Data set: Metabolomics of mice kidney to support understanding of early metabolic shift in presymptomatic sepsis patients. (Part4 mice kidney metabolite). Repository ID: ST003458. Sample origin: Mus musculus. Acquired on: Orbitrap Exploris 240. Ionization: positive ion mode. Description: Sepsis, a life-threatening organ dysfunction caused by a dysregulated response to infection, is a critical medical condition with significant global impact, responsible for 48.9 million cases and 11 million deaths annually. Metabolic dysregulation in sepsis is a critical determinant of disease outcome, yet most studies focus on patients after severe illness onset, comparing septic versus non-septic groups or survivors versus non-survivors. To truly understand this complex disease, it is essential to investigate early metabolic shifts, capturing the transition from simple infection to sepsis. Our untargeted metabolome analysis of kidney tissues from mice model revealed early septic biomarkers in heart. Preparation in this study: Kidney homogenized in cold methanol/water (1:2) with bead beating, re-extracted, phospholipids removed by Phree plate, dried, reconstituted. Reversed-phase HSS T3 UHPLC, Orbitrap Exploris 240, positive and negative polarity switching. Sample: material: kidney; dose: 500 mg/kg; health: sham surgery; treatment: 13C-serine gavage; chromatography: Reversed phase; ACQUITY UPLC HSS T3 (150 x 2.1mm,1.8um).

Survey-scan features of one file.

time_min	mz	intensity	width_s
12.44	333.300	2.3e5	11
12.46	554.429	2.3e5	7
12.49	348.275	2.6e5	6
12.52	510.400	2.3e5	7
12.66	672.526	1.8e5	12
12.72	628.500	2.9e5	11
12.76	584.473	3.6e5	12
12.77	87.084	2.2e5	17
12.82	540.447	4.0e5	13
12.87	496.421	3.8e5	14
12.93	282.279	1.2e6	7
12.93	304.261	3.4e5	6
12.93	452.395	3.2e5	13
12.93	806.570	2.0e5	72
13.00	362.327	7.4e5	7
13.02	69.070	1.0e6	3
13.02	388.323	2.7e5	7
13.02	691.530	2.0e5	3
13.02	393.278	2.0e5	7
13.03	239.237	7.3e5	6
13.03	374.307	5.6e5	6
13.03	357.280	1.8e5	6
13.05	379.263	3.0e5	7
13.05	584.473	2.4e5	7
13.29	584.473	2.2e5	10
13.35	540.447	2.6e5	10
13.41	496.421	2.4e5	11
13.44	452.395	2.3e5	11
13.53	427.392	1.8e5	7
13.80	366.373	2.6e5	29
13.86	584.473	2.4e5	7
13.92	540.447	2.4e5	7
13.98	496.421	2.7e5	7
14.04	452.395	2.7e5	8
14.08	303.289	2.8e5	7
14.09	408.369	2.1e5	7
14.33	654.259	6.8e5	39
14.37	670.233	3.0e5	38
14.43	649.304	3.3e5	38
14.47	632.277	2.6e5	40
14.86	412.379	2.5e5	9
